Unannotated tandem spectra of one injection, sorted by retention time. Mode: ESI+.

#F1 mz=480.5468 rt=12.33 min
480.5475=999
466.8430=71
258.2729=56
235.1358=54
465.5252=54
241.2574=52
339.3456=52
300.0652=51
455.3016=51
116.0732=50
228.2627=50
256.2896=49
94.0472=48
109.0946=48

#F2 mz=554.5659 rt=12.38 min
554.5646=999
282.3086=421
254.2787=358
492.5526=276
494.5618=256
283.3145=239
552.6036=156
495.5660=153
494.5685=141
534.5527=135
266.2822=132
493.5575=125
95.0875=124
297.3271=110

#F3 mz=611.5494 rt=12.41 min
611.5502=999
283.2567=148
264.2698=119
609.5805=115
608.6184=108
97.1047=102
293.2741=91
268.3003=87
511.5625=84
224.2377=82
286.2928=82
111.1145=80
117.1044=80
594.5365=80

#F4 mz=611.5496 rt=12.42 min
611.5479=999
609.5436=126
282.3140=118
311.2769=114
268.3054=95
168.2011=86
474.4936=85
306.3158=81
111.1188=75
135.1175=73
313.2823=73
528.3513=70
335.3285=69
283.2805=68

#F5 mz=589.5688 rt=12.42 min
308.2927=999
325.3190=468
307.3091=361
326.3241=253
309.3015=223
586.5261=136
587.5206=136
589.5615=109
496.5724=97
138.1086=95
134.0336=92
324.2922=82
268.2871=76
301.1673=75

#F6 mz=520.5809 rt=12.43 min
520.5839=999
282.3156=560
502.4999=322
270.3112=284
518.5223=226
518.5635=219
135.1175=215
280.2676=174
477.2213=174
335.2557=165
123.1215=157
227.1649=157
193.1573=153
291.2489=150

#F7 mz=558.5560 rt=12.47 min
558.5607=999
556.5665=190
555.5703=154
289.1066=109
280.2685=100
300.2860=94
543.5436=87
464.5055=85
360.2919=84
495.5563=84
498.5570=84
315.0594=81
495.5646=81
555.4498=81

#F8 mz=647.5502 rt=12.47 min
264.2661=999
647.5515=531
282.2712=511
645.5115=414
265.2695=190
585.4818=160
588.5240=141
587.5314=140
252.2987=138
632.6274=128
586.5110=123
250.2630=108
125.0894=104
263.1941=100

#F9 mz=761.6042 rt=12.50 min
184.0718=999
494.5617=163
759.5828=161
495.5629=77
759.9061=67
150.1008=63
251.1986=63
417.2271=63
172.1086=62
531.5524=62
444.2691=61
257.2462=59
757.5624=56
197.1386=55

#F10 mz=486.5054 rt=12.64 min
486.5097=999
470.4844=175
163.0565=155
177.1635=122
294.3158=107
132.0965=105
348.3621=105
96.0560=104
135.1154=100
417.3231=98
441.3938=98
223.0879=93
243.8504=93
285.0974=93

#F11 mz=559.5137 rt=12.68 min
559.5173=999
556.5793=127
325.3096=109
282.2729=90
557.5008=78
299.3053=76
251.1004=66
308.2950=63
521.4205=63
212.2120=61
427.2999=61
471.4123=59
255.0440=55
124.0865=54

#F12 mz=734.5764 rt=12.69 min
184.0699=999
185.0724=141
494.5695=129
495.5678=122
124.9961=119
731.5853=107
392.8831=106
166.0541=104
232.1280=104
207.0256=102
732.5588=102
675.5587=101
363.2301=94
673.6143=94

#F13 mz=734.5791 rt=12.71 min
184.0704=999
495.5575=220
494.5766=188
731.5390=181
184.1086=169
185.0667=166
732.8276=160
191.1034=157
209.0789=155
143.0875=145
169.1891=143
128.1384=138
105.1102=136
461.0168=136

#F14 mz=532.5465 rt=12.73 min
532.5522=999
124.0841=215
529.3708=215
111.0811=187
206.1555=187
164.1191=171
163.0588=169
282.3177=169
254.2875=164
486.2313=158
194.1116=156
219.1706=153
529.5433=153
125.0858=148

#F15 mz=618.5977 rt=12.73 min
618.5958=999
133.0825=299
125.1414=244
337.3300=203
181.0421=178
291.2422=178
246.0965=173
287.2998=165
112.0764=162
353.3525=162
493.5397=159
615.5421=156
110.0694=154
344.2219=148

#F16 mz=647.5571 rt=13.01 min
264.2674=999
647.5606=234
282.2823=134
252.2691=133
645.5402=101
265.2772=99
585.5297=92
644.5261=87
139.0871=85
645.5155=82
632.6376=66
260.0638=60
602.6345=59
211.2133=53

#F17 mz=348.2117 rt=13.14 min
230.1386=999
148.0857=701
206.1375=190
248.1444=162
207.1128=155
231.1433=148
124.0887=136
121.0757=129
228.1134=124
165.1203=107
249.1454=107
170.9673=100
204.1239=100
190.0958=96

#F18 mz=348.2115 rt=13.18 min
230.1349=999
148.0845=433
206.1397=351
189.1097=260
231.1416=186
248.1464=160
124.0837=133
165.1091=103
191.0867=74
107.0716=73
149.0871=73
195.1171=70
240.1221=70
203.1029=69

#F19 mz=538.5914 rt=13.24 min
538.5948=999
286.3043=270
499.8214=189
520.5669=176
493.8703=161
255.0581=150
123.1192=144
116.0784=137
213.1292=135
392.3612=135
235.1191=133
397.3702=131
111.1145=124
228.0673=124

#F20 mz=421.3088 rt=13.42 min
339.2159=999
321.2141=625
340.2284=517
161.9255=374
235.8783=369
339.2802=352
331.2115=348
149.0223=326
316.9123=313
399.2766=291
184.0724=287
328.3959=287
337.2047=287
190.9966=282

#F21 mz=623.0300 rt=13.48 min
623.0368=999
540.0107=529
362.8069=448
530.7374=404
469.7750=393
459.8147=371
444.8313=349
442.8712=344
144.0405=338
485.8834=333
291.9540=328
541.9988=311
415.9697=306
498.8208=306

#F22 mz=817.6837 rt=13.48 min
184.0715=999
186.0806=158
185.0668=155
635.9894=133
480.1468=129
548.5580=124
324.1551=116
579.5223=108
621.5981=106
478.3103=102
783.1920=102
125.0320=97
440.2686=97
244.0882=93

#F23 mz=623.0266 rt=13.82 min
623.0285=999
539.9951=346
477.9906=304
557.9882=270
331.9568=243
354.0071=220
213.9736=213
483.1604=209
505.9087=209
550.8826=209
413.9965=205
226.0952=197
240.0668=194
455.9808=190

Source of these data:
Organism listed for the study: Homo sapiens
MS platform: maXis
Dose: pH 5
Dataset: WinCF pH Experiment Dec 2015
